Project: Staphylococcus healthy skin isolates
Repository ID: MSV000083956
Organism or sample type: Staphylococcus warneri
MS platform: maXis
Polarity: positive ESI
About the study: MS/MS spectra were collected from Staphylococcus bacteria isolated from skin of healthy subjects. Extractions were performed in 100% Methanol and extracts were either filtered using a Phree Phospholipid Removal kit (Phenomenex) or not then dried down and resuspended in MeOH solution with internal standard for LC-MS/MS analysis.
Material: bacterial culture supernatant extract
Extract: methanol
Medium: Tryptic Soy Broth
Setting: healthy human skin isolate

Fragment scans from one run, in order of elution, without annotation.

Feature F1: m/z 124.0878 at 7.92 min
123.087,14%  124.054,15%  124.089,100%  124.426,5%

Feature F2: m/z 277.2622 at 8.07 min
107.967,3%  123.091,2%  167.040,3%  211.145,6%  241.162,6%  277.262,100%

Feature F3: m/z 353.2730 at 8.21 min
121.101,7%  149.131,8%  214.082,6%  221.220,10%  251.264,6%  253.243,9%  308.120,7%  331.295,12%
332.275,8%  332.303,10%  333.327,11%  335.331,3%  336.350,4%  351.263,5%  351.324,5%  351.371,6%
353.271,100%

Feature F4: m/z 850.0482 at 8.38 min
278.928,11%  289.205,13%  308.846,10%  431.947,17%  462.008,12%  469.924,13%  499.898,10%  509.039,11%
543.967,24%  635.920,10%  675.976,37%  711.409,11%  807.828,10%  807.899,11%  807.991,100%  809.008,18%
809.942,12%  850.047,49%

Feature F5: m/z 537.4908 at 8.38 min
109.099,11%  183.081,9%  203.778,11%  223.062,10%  225.139,10%  275.080,10%  281.305,33%  282.274,100%
283.277,32%  284.263,11%  285.009,11%  299.303,43%  300.263,12%  300.313,10%  350.848,14%  365.145,12%
371.105,13%  537.490,77%

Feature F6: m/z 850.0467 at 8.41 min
226.981,15%  227.919,25%  245.930,14%  248.924,18%  257.952,16%  267.921,18%  322.820,14%  410.324,18%
460.994,18%  510.199,13%  544.957,30%  563.971,15%  567.943,15%  676.006,46%  693.920,14%  808.016,100%
809.004,26%  850.051,48%

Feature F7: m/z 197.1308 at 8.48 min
140.069,9%  141.123,10%  141.143,8%  169.133,14%  173.973,5%  197.129,100%

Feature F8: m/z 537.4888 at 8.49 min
85.103,7%  96.087,10%  181.078,11%  198.135,9%  260.909,7%  276.126,11%  281.267,8%  281.301,53%
282.273,100%  283.284,23%  299.063,6%  299.297,17%  300.297,7%  310.320,10%  463.419,6%  488.854,7%
502.514,12%  533.690,6%

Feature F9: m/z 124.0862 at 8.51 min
116.974,8%  124.087,100%

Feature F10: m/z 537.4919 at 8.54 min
85.102,14%  161.017,18%  167.140,13%  190.900,12%  211.131,23%  218.145,22%  225.200,14%  279.049,20%
281.300,12%  282.230,16%  282.275,100%  283.264,18%  283.285,22%  299.305,28%  300.315,17%  321.165,12%
391.309,12%  537.492,95%

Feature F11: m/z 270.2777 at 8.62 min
211.157,10%  270.278,100%

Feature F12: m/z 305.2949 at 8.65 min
138.904,9%  269.866,15%  287.103,19%  305.299,100%

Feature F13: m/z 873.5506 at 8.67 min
271.221,5%  313.272,7%  314.284,4%  347.101,3%  365.098,4%  405.131,10%  415.187,4%  469.198,4%
599.310,4%  617.311,15%  631.319,5%  645.347,8%  646.338,6%  653.267,7%  659.366,8%  660.358,4%
709.320,5%  873.551,100%

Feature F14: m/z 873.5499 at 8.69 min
162.905,4%  189.125,4%  261.164,5%  299.257,9%  342.784,4%  347.088,4%  365.133,5%  381.298,4%
422.355,4%  510.465,5%  528.476,5%  589.311,4%  617.306,11%  618.259,6%  618.309,6%  646.343,5%
659.374,12%  873.560,100%

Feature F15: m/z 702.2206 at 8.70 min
223.063,47%  239.061,15%  266.976,17%  281.050,29%  284.993,16%  299.059,51%  300.046,16%  355.069,100%
359.034,16%  360.009,22%  361.019,19%  371.100,64%  372.084,31%  431.084,15%  445.097,28%  445.131,17%
487.265,16%  667.161,22%

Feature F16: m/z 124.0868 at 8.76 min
124.088,100%

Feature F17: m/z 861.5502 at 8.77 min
163.112,33%  415.170,100%  416.179,30%  471.237,95%  472.232,23%  527.295,98%  528.303,30%  563.214,13%
581.234,16%  583.372,16%  619.286,15%  637.294,32%  675.355,17%  693.362,57%  694.370,28%  731.414,22%
749.419,74%  750.425,31%

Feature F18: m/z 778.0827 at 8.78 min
175.138,27%  176.096,12%  176.137,23%  227.041,10%  243.936,12%  251.196,11%  371.085,13%  401.909,10%
429.979,15%  499.895,13%  561.965,19%  677.434,11%  693.993,100%  695.004,20%  735.943,15%  736.019,22%
737.052,11%  778.083,31%

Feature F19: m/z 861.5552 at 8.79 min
148.052,9%  164.072,9%  203.106,11%  205.124,9%  259.172,100%  260.175,10%  269.170,9%  415.174,32%
471.216,14%  471.247,16%  527.291,28%  528.279,8%  563.207,11%  564.253,8%  637.301,13%  675.370,11%
693.364,8%  750.436,13%

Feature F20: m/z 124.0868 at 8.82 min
123.082,7%  123.099,6%  123.965,5%  124.089,100%

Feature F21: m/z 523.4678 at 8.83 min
83.085,6%  108.978,3%  111.119,13%  141.125,12%  151.152,14%  178.119,8%  247.246,8%  344.959,7%
353.248,9%  391.334,9%  441.103,7%  445.492,9%  505.379,7%  523.471,100%

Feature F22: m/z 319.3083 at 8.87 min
254.896,9%  257.150,10%  276.907,4%  295.956,10%  302.091,14%  317.110,5%  319.313,100%

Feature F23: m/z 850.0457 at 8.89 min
248.909,7%  266.018,6%  298.972,10%  307.993,8%  317.933,7%  348.992,10%  432.963,8%  451.968,10%
546.270,8%  563.961,7%  564.916,7%  585.005,7%  675.978,33%  807.998,100%  809.011,28%  810.003,8%
810.039,7%  850.056,33%

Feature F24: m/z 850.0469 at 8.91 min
237.942,7%  248.923,8%  328.159,6%  340.926,8%  355.018,7%  359.950,8%  583.949,8%  635.844,6%
655.968,8%  675.981,18%  676.980,7%  695.999,8%  762.363,7%  807.856,7%  807.993,100%  808.982,14%
810.041,9%  850.056,36%

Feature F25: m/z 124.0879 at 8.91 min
123.091,12%  124.057,4%  124.088,100%

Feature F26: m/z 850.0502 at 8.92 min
194.086,8%  245.940,9%  296.942,6%  341.155,7%  387.097,8%  409.951,7%  445.101,6%  553.026,6%
580.508,6%  675.980,14%  707.484,6%  807.907,7%  808.009,100%  808.959,6%  809.012,13%  810.007,6%
815.135,6%  850.054,30%

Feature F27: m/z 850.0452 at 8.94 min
158.817,10%  162.102,8%  246.929,9%  319.944,6%  320.875,7%  471.958,11%  523.961,7%  543.961,9%
563.554,7%  563.985,6%  607.549,8%  655.971,9%  675.971,18%  697.884,8%  807.999,100%  808.912,7%
809.005,36%  850.040,45%

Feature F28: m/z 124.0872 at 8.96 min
123.085,7%  123.097,10%  123.959,7%  124.009,10%  124.087,100%

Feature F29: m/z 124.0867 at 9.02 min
123.089,22%  123.966,13%  124.046,8%  124.087,100%

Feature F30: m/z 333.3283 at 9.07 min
123.100,32%  185.130,37%  318.305,16%  331.261,57%  331.314,100%

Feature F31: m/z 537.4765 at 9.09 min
95.075,44%  95.088,77%  97.094,36%  111.116,37%  239.233,100%  243.232,44%  282.276,79%  283.279,31%
284.304,52%  284.985,60%  299.303,60%  309.103,41%  318.071,30%  373.106,36%  419.227,47%  475.298,56%
535.475,40%  535.505,37%

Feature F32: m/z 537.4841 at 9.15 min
109.101,31%  111.117,11%  205.141,19%  206.886,8%  223.051,9%  243.252,12%  244.240,10%  281.303,16%
282.278,17%  289.263,14%  302.127,13%  307.116,15%  367.163,9%  373.084,11%  435.360,10%  462.196,8%
535.586,7%  537.487,100%

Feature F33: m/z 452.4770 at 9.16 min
228.233,8%  256.247,3%  284.813,5%  291.234,7%  362.018,7%  382.406,6%  393.234,5%  396.429,9%
410.215,5%  413.189,6%  415.379,8%  415.429,9%  435.393,6%  439.335,7%  452.471,100%

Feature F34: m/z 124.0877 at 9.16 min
123.104,11%  124.044,7%  124.088,100%  124.418,4%

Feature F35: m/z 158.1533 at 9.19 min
156.993,14%  158.049,15%  158.153,100%

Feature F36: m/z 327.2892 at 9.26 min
145.050,82%  196.180,42%  253.245,46%  265.207,52%  271.256,100%  282.276,59%  285.266,49%

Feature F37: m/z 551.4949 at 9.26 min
95.082,12%  97.106,6%  111.106,7%  181.029,2%  207.213,6%  236.262,3%  299.063,3%  381.292,3%
534.457,3%  534.508,5%  546.698,3%  549.508,8%  551.502,100%

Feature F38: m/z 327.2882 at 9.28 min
163.124,4%  185.148,6%  209.129,5%  217.883,6%  261.898,5%  271.268,5%  279.887,7%  327.291,100%

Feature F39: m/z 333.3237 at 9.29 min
201.060,15%  331.227,10%  331.284,5%  333.328,100%

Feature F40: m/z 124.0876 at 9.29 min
123.093,5%  124.044,6%  124.088,100%

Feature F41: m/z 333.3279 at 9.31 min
151.093,19%  239.234,18%  261.117,18%  292.079,20%  333.323,100%

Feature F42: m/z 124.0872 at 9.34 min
123.096,15%  124.087,100%  124.267,8%

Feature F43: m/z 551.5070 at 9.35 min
111.081,100%  143.066,47%  221.231,36%  295.262,40%  301.139,44%  313.300,26%  326.195,26%  339.368,87%
371.079,54%  384.740,68%  405.152,51%  535.495,33%  549.532,33%

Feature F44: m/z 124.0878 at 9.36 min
123.032,6%  123.087,22%  123.962,8%  124.031,6%  124.085,100%

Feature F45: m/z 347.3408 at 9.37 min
277.984,9%  289.210,4%  341.051,8%  345.328,26%  347.337,100%

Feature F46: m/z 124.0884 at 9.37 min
95.069,6%  124.086,100%

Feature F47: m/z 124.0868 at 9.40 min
123.081,19%  124.052,7%  124.083,100%

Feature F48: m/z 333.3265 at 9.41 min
193.133,6%  215.016,1%  267.890,7%  274.141,6%  316.302,4%  333.324,100%

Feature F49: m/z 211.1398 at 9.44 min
122.099,11%  164.141,8%  184.150,7%  194.118,9%  211.141,100%

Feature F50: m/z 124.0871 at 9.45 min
124.088,100%  124.305,3%

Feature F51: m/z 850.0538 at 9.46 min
101.097,12%  152.153,11%  235.965,10%  237.955,8%  241.100,9%  245.929,16%  299.069,16%  301.055,8%
341.028,12%  355.074,17%  356.076,11%  371.103,15%  391.929,8%  445.123,13%  523.955,17%  738.482,11%
807.928,24%  808.006,100%

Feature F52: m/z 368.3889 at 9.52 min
109.102,91%  200.197,100%  207.110,59%  281.285,96%  366.350,76%

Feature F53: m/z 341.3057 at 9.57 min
85.105,3%  95.088,13%  133.094,11%  159.140,8%  249.259,10%  267.256,4%  318.072,4%  325.175,6%
339.147,10%  339.280,6%  341.306,100%

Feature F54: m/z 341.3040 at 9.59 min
85.095,8%  96.092,9%  141.164,13%  249.266,10%  267.266,8%  304.171,7%  339.244,6%  341.299,100%

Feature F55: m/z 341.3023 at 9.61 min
123.114,100%  139.073,36%  141.143,68%  177.092,88%  186.133,61%  197.042,53%  265.146,88%  285.132,63%
326.823,61%

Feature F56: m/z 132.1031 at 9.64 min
86.099,17%  121.974,18%  132.105,100%

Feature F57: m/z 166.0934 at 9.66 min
120.075,18%  166.096,100%

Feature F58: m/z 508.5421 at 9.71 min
99.039,2%  183.214,3%  203.102,2%  209.171,3%  219.096,2%  243.183,2%  256.267,5%  257.264,4%
274.263,2%  282.284,3%  284.279,2%  284.301,2%  393.315,2%  471.419,2%  488.980,3%  505.533,2%
506.422,3%  508.544,100%

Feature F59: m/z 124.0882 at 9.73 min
123.097,11%  124.088,100%

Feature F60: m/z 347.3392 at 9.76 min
123.094,3%  124.077,1%  333.308,2%  347.339,100%
